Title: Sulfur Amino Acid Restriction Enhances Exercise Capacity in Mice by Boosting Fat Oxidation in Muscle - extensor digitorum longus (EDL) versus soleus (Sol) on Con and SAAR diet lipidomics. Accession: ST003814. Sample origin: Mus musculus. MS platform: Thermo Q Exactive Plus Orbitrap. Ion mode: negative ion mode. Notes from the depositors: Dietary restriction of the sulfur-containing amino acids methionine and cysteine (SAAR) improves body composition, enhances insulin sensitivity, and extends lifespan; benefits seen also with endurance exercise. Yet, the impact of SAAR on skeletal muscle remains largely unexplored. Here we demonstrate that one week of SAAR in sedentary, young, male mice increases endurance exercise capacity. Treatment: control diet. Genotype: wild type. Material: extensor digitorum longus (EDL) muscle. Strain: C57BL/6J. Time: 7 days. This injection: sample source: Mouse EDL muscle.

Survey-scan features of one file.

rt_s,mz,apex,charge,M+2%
882,871.569,2.9e5,-,-
882,561.326,2.7e5,1,-
882,453.395,1.8e5,-,-
882,843.820,1.6e5,-,-
884,778.596,6.7e5,1,14
884,820.563,5.4e5,-,-
884,561.453,4.2e5,-,-
884,890.639,3.6e5,1,-
884,449.436,3.3e5,-,-
884,770.566,2.8e5,-,-
884,794.569,2.6e5,-,-
884,847.579,2.0e5,-,-
884,450.440,1.7e5,-,-
884,486.055,1.6e5,-,-
884,677.985,1.2e5,-,-
884,640.552,1.1e5,-,-
884,488.052,1.1e5,-,-
884,283.191,1.0e5,-,-
884,823.565,9.1e4,-,-
885,950.610,8.0e5,1,19
885,926.609,6.9e5,1,17
885,797.603,3.3e5,-,-
885,854.592,3.2e5,1,-
885,381.229,3.1e5,-,-
885,788.624,2.9e5,1,-
885,831.534,2.2e5,-,-
885,793.628,1.8e5,-,-
885,441.250,1.6e5,-,-
885,806.531,1.3e5,-,-
885,836.420,1.2e5,-,-
885,495.442,1.2e5,-,-
885,811.525,9.8e4,-,-
885,509.494,9.3e4,-,-
885,949.698,9.2e4,-,-
885,661.614,8.7e4,-,-
886,535.356,6.0e5,1,36
886,369.301,4.7e5,1,-
886,846.566,1.9e5,-,-
886,649.614,1.4e5,-,-
886,735.688,1.3e5,-,-
886,904.286,1.3e5,-,-
886,299.259,1.1e5,-,-
888,813.596,7.7e5,1,-
888,918.622,6.1e5,1,-
888,621.474,4.5e5,1,-
888,858.564,3.2e5,-,-
888,671.574,2.7e5,1,-
888,551.341,2.6e5,1,-
888,804.293,1.5e5,-,-
888,587.526,9.4e4,-,-
888,755.651,9.3e4,-,-
888,734.569,9.1e4,-,-
889,720.356,7.0e5,1,-
889,802.595,6.0e5,1,-
889,695.632,3.9e5,-,-
889,712.531,2.0e5,-,-
889,742.667,1.9e5,-,-
889,726.671,1.1e5,-,-
889,795.590,1.0e5,1,-
889,563.431,8.6e4,-,-
891,805.615,5.3e5,1,-
891,757.611,3.9e5,-,-
891,683.594,2.6e5,-,-
891,799.690,2.5e5,-,-
891,707.656,2.4e5,1,-
891,758.958,2.4e5,-,-
891,255.197,1.4e5,-,-
891,742.985,1.2e5,-,-
891,204.904,1.1e5,-,-
891,623.572,1.1e5,-,-
891,807.706,9.7e4,-,-
891,202.903,9.6e4,-,-
891,761.929,9.4e4,-,-
891,250.145,8.4e4,-,-
892,975.715,7.6e5,1,-
892,700.606,2.9e5,-,-
892,966.419,1.7e5,-,-
892,949.766,1.3e5,-,-
892,965.421,1.2e5,-,-
892,951.665,9.9e4,-,-
893,775.616,5.5e5,1,24
893,890.466,5.4e5,1,29
893,773.672,1.9e5,-,-
893,721.644,1.9e5,-,-
893,967.420,1.8e5,-,-
893,747.686,1.2e5,-,-
893,977.797,9.4e4,-,-
893,805.727,8.8e4,-,-
895,789.854,6.7e5,-,-
895,787.657,5.3e5,-,-
895,555.536,3.7e5,1,-
895,676.513,3.2e5,-,-
895,503.265,3.1e5,1,-
895,968.419,2.8e5,-,-
895,619.603,2.6e5,-,-
895,845.461,2.6e5,1,-
895,449.254,2.5e5,1,-
895,525.416,2.3e5,-,-
895,597.473,2.2e5,1,-
895,758.614,2.1e5,-,-
895,647.489,2.1e5,-,-
895,696.636,2.0e5,-,-
895,620.607,2.0e5,-,-
895,689.647,1.9e5,-,-
895,798.545,1.7e5,1,-
895,798.605,1.6e5,-,-
895,493.463,1.5e5,-,-
895,700.356,1.4e5,1,-
895,713.532,1.4e5,-,-
895,914.328,1.3e5,-,-
895,531.442,1.3e5,-,-
895,962.419,1.3e5,-,-
895,503.389,1.1e5,-,-
895,627.304,1.1e5,-,-
895,677.611,1.1e5,-,-
895,893.656,1.1e5,-,-
895,266.151,1.0e5,-,-
896,699.602,3.9e5,-,-
896,728.356,2.8e5,-,-
896,608.527,1.7e5,-,-
896,765.529,1.6e5,-,-
896,978.687,1.2e5,1,-
896,820.651,1.1e5,-,-
896,719.657,1.0e5,-,-
896,341.196,9.5e4,-,-
897,561.453,5.8e5,-,-
897,598.543,2.2e5,-,-
897,651.629,8.9e4,-,-
897,636.637,8.4e4,-,-
899,772.666,6.4e5,-,-
899,674.513,4.1e5,1,-
899,789.574,2.9e5,-,-
899,788.661,2.6e5,-,-
899,751.695,2.3e5,1,-
899,463.452,2.3e5,-,-
899,829.536,2.2e5,-,-
899,952.718,1.0e5,-,-
899,293.212,9.3e4,-,-
900,848.542,8.8e5,1,-
900,645.541,5.1e5,1,-
900,736.529,3.8e5,-,-
900,824.541,2.9e5,1,-
900,713.290,2.7e5,1,-
900,866.568,2.5e5,1,-
900,582.548,2.3e5,-,-
900,603.573,2.3e5,1,-
900,732.332,1.8e5,-,-
900,765.851,1.8e5,-,-
900,515.389,1.8e5,1,-
900,930.538,1.7e5,-,-
900,767.204,1.6e5,-,-
900,760.281,1.6e5,-,-
900,753.578,1.3e5,-,-
900,684.599,1.3e5,-,-
900,888.514,1.3e5,-,-
900,541.520,1.2e5,-,-
900,473.400,1.1e5,-,-
900,223.028,1.1e5,-,-
900,663.969,9.9e4,-,-
900,690.648,9.0e4,-,-
902,783.560,5.8e5,-,-
902,834.614,3.6e5,-,-
902,730.539,3.0e5,1,-
902,618.524,2.9e5,1,64
902,848.498,2.4e5,1,-
902,686.272,1.9e5,-,-
902,875.516,1.3e5,-,-
902,737.668,1.1e5,-,-
902,549.525,1.0e5,-,-
902,423.222,9.1e4,-,-
902,667.598,8.8e4,-,-
903,770.615,6.0e5,1,19
903,784.564,4.8e5,1,-
903,535.521,4.3e5,1,-
903,954.544,2.1e5,1,-
903,951.715,1.3e5,-,-
903,721.505,1.3e5,-,-
903,709.643,9.9e4,-,-
904,840.621,6.9e5,-,-
904,671.490,6.4e5,1,-
904,695.505,6.0e5,1,-
904,550.521,3.8e5,1,-
904,828.613,3.1e5,1,-
904,581.527,2.8e5,-,-
904,952.628,2.1e5,1,-
904,819.596,1.7e5,-,-
904,786.544,1.6e5,-,-
904,697.588,1.6e5,-,-
904,898.557,1.5e5,-,-
904,710.504,1.1e5,-,-
904,981.768,1.1e5,-,-
904,271.119,1.1e5,-,-
906,623.490,7.6e5,1,-
906,586.497,6.8e5,1,27
906,795.562,5.0e5,1,-
906,703.661,4.5e5,1,-
906,902.611,2.3e5,-,-
906,818.308,2.2e5,-,-
906,507.478,1.7e5,-,-
906,956.559,1.5e5,-,-
